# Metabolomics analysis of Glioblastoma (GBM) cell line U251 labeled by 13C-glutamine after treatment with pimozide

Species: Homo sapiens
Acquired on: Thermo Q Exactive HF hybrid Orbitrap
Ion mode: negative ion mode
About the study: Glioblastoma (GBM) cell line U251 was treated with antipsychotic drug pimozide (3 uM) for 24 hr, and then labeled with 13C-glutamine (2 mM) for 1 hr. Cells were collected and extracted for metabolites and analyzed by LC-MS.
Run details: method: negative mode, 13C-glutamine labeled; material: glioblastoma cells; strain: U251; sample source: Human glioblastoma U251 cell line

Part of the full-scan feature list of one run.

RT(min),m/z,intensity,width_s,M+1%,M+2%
5.12,200.056,8.4e5,3,8,-
5.13,103.004,1.3e6,3,4,-
5.15,348.887,3.2e5,6,8,62
5.15,288.876,2.9e5,4,-,-
5.15,290.873,2.6e5,4,-,-
5.15,188.942,1.9e5,5,-,-
5.15,259.962,3.5e5,7,-,-
5.15,232.938,2.1e5,5,-,-
5.15,274.949,1.7e5,5,-,-
5.15,134.865,5.4e5,29,-,-
5.15,142.944,3.5e5,6,14,-
5.15,132.868,5.3e5,29,-,-
5.15,136.863,2.0e5,29,-,-
5.15,275.059,1.6e5,5,-,-
5.16,186.934,1.2e6,6,-,-
5.16,105.019,8.9e5,4,-,-
5.16,235.028,7.2e5,5,10,54
5.16,197.006,2.9e5,4,-,-
5.16,277.054,1.9e5,5,-,-
5.16,154.996,1.8e5,6,-,-
5.16,311.957,1.7e5,3,15,-
5.16,197.808,1.4e5,7,-,-
5.17,169.014,1.9e5,7,-,-
5.17,136.991,2.4e5,2,-,-
5.18,227.937,3.2e5,5,-,-
5.18,237.871,2.1e5,7,-,-
5.18,131.046,1.4e5,3,-,-
5.18,234.872,1.9e5,7,-,-
5.18,344.109,2.1e5,2,10,-
5.19,319.089,1.7e5,2,-,-
5.19,153.001,2.3e5,3,-,-
5.20,256.093,2.0e5,2,-,-
5.20,242.873,1.6e5,6,-,-
5.20,240.870,3.2e5,7,-,-
5.20,238.870,2.3e5,7,-,-
5.20,292.070,1.9e5,2,-,-
5.20,239.871,1.5e5,7,-,-
5.21,259.815,5.9e5,8,-,-
5.21,371.059,2.0e5,3,-,-
5.22,256.821,1.4e5,8,-,-
5.22,100.004,1.6e5,4,-,-
5.22,371.857,1.4e5,8,-,-
5.22,72.993,3.7e5,4,-,-
5.22,182.013,8.6e5,2,-,-
5.22,175.025,4.7e5,15,-,-
5.23,258.818,1.3e5,8,-,-
5.24,369.860,2.1e5,8,16,-
5.26,145.051,1.9e5,6,-,-
5.26,203.056,1.4e5,11,-,-
5.27,302.066,1.0e6,3,11,34
5.27,329.086,2.6e5,3,14,-
5.27,305.044,2.3e5,13,-,-
5.27,354.105,2.2e5,2,17,-
5.28,134.047,6.6e5,3,5,-
5.28,326.110,3.4e5,2,15,-
5.28,266.089,2.4e5,3,-,-
5.28,331.078,1.8e5,3,15,-
5.29,306.058,8.1e5,3,-,-
5.29,119.035,1.7e5,21,-,-
5.29,289.067,1.1e6,3,12,-
5.29,291.083,3.4e5,3,-,-
5.30,244.065,2.2e5,3,13,-
5.30,245.078,3.0e5,3,10,-
5.30,281.054,2.5e5,3,10,35
5.30,248.080,2.0e5,4,-,-
5.30,497.166,1.6e5,3,29,-
5.30,360.996,1.6e5,3,-,-
5.31,204.944,4.7e5,60,-,-
5.31,179.035,2.2e5,4,-,-
5.32,522.283,2.1e5,4,-,-
5.34,181.072,3.1e5,3,8,-
5.34,171.043,1.3e5,2,-,-
5.37,599.319,1.8e5,3,-,-
5.38,190.018,1.4e5,4,-,-
5.38,189.040,5.5e5,21,7,-
5.39,597.304,1.5e5,4,38,-
5.40,160.954,1.8e5,59,-,-
5.41,85.029,1.0e6,5,5,-
5.45,263.957,2.2e5,82,-,-
5.49,240.911,1.3e5,35,-,-
5.51,169.834,6.6e5,11,-,-
5.51,167.837,4.7e5,12,-,-
5.51,171.832,3.4e5,11,-,-
5.53,170.833,1.4e5,10,-,-
5.53,172.025,8.5e5,5,-,-
5.54,101.024,4.8e5,9,-,-
5.54,273.891,3.9e5,12,23,-
5.56,330.920,1.5e5,12,-,-
5.56,248.932,2.8e5,13,-,-
5.56,260.965,2.8e5,10,-,-
5.56,196.902,2.3e5,13,-,-
5.56,233.930,1.3e5,11,-,-
5.56,122.976,6.7e5,12,-,-
5.56,195.905,4.4e5,11,-,-
5.56,342.925,2.8e5,11,25,-
5.56,208.933,1.5e5,10,-,-
5.56,302.966,1.3e5,9,-,-
5.56,177.903,6.0e5,21,-,-
5.56,262.962,1.4e5,9,-,-
5.57,246.936,6.3e5,13,-,-
5.57,192.911,1.5e5,11,-,-
5.57,324.914,1.8e5,9,-,-
5.58,344.921,1.4e5,9,-,-
5.58,210.901,1.4e5,9,-,-
5.61,213.784,4.6e5,5,-,-
5.62,176.817,2.7e5,5,-,-
5.62,252.884,1.5e5,4,-,-
5.62,326.919,2.2e5,4,-,-
5.63,178.844,4.9e5,3,-,-
5.63,261.729,3.4e5,4,-,-
5.63,405.730,3.3e5,2,14,-
5.63,220.766,2.5e5,3,-,-
5.63,363.777,2.3e5,4,-,-
5.63,250.739,1.6e5,2,-,-
5.63,305.763,1.5e5,3,-,-
5.63,255.735,3.5e5,4,-,-
5.63,299.685,2.6e5,2,-,-
5.63,403.732,1.8e5,2,-,-
5.63,303.681,1.0e6,2,-,-
5.63,343.721,8.4e5,2,8,-
5.63,222.764,5.5e5,3,-,-
5.63,349.714,2.8e5,2,-,-
5.63,331.655,2.6e5,2,-,-
5.63,329.657,2.1e5,2,-,-
5.63,287.705,1.7e5,2,-,-
5.63,373.606,1.5e5,1,-,-
5.63,377.602,1.3e5,1,-,-
5.64,301.683,8.4e5,2,-,-
5.64,389.668,6.1e5,2,8,95
5.64,305.679,5.7e5,2,-,-
5.64,180.842,4.9e5,3,-,-
5.64,387.671,2.3e5,2,-,-
5.64,375.604,2.2e5,1,-,-
5.64,393.664,2.2e5,2,-,-
5.64,285.707,1.9e5,2,-,-
5.64,407.728,1.8e5,2,-,-
5.64,257.831,1.8e5,2,-,-
5.64,259.731,8.3e5,4,-,-
5.64,361.780,7.2e5,4,14,-
5.64,224.763,4.2e5,3,-,-
5.64,206.789,1.7e5,4,-,-
5.64,415.807,1.5e5,4,-,-
5.64,257.733,9.0e5,4,-,-
5.64,359.782,5.6e5,3,13,-
5.64,306.912,3.6e5,4,-,-
5.64,259.827,3.4e5,3,-,-
5.64,254.881,1.9e5,4,-,-
5.64,413.810,1.5e5,4,-,-
5.64,322.925,2.1e5,4,-,-
5.64,176.904,1.7e5,4,-,-
5.64,228.935,1.5e5,4,-,-
5.65,324.922,3.8e5,4,-,-
5.65,304.915,2.3e5,4,14,-
5.65,260.730,1.4e5,4,-,-
5.65,227.970,4.4e5,4,-,-
5.65,225.972,4.2e5,4,-,-
5.66,180.813,2.3e5,6,-,-
5.66,178.815,4.8e5,5,-,-
5.66,215.781,3.5e5,5,-,-
5.66,211.786,2.4e5,5,-,-
5.69,370.897,3.1e5,7,12,-
5.69,279.033,2.7e5,7,-,-
5.69,301.973,1.6e5,7,-,-
5.69,149.034,1.4e5,7,-,-
5.69,369.897,1.4e5,7,-,-
5.69,103.040,2.5e5,11,-,-
5.69,367.897,1.9e5,7,-,-
5.69,355.016,1.7e5,7,-,-
5.69,354.031,1.6e5,9,-,-
5.70,201.957,3.9e5,7,10,-
5.70,372.899,1.3e5,6,-,-
5.70,277.038,4.5e5,6,-,-
5.70,245.970,2.9e5,7,-,-
5.70,359.978,2.1e5,5,23,-
5.71,276.054,2.7e5,9,-,-
5.71,167.056,2.2e5,3,-,-
5.71,364.898,1.9e5,7,-,-
5.71,229.952,2.5e5,7,19,-
5.71,368.896,2.3e5,7,-,-
5.71,131.035,1.6e5,12,-,-
5.71,287.982,2.3e5,5,19,-
5.72,246.954,2.3e5,6,-,-
5.72,267.073,5.8e5,3,11,-
5.73,168.014,2.2e5,3,-,-
5.73,98.025,1.7e5,12,-,-
5.74,94.981,1.2e6,3,-,-
5.74,155.010,1.2e6,4,6,-
5.74,111.020,7.3e5,4,5,-
5.74,662.101,5.2e5,26,28,6
5.74,366.897,1.5e5,7,-,-
5.75,132.868,6.3e5,7,-,-
5.75,134.865,6.3e5,6,-,-
5.75,136.863,2.3e5,7,-,-
5.75,283.068,1.4e5,3,-,-
5.76,169.834,1.1e6,3,-,-
5.76,167.837,7.7e5,3,-,-
5.76,171.831,5.5e5,3,-,-
5.76,170.833,2.0e5,6,-,-
5.76,173.829,1.5e5,3,-,-
5.76,172.831,1.4e5,8,-,-
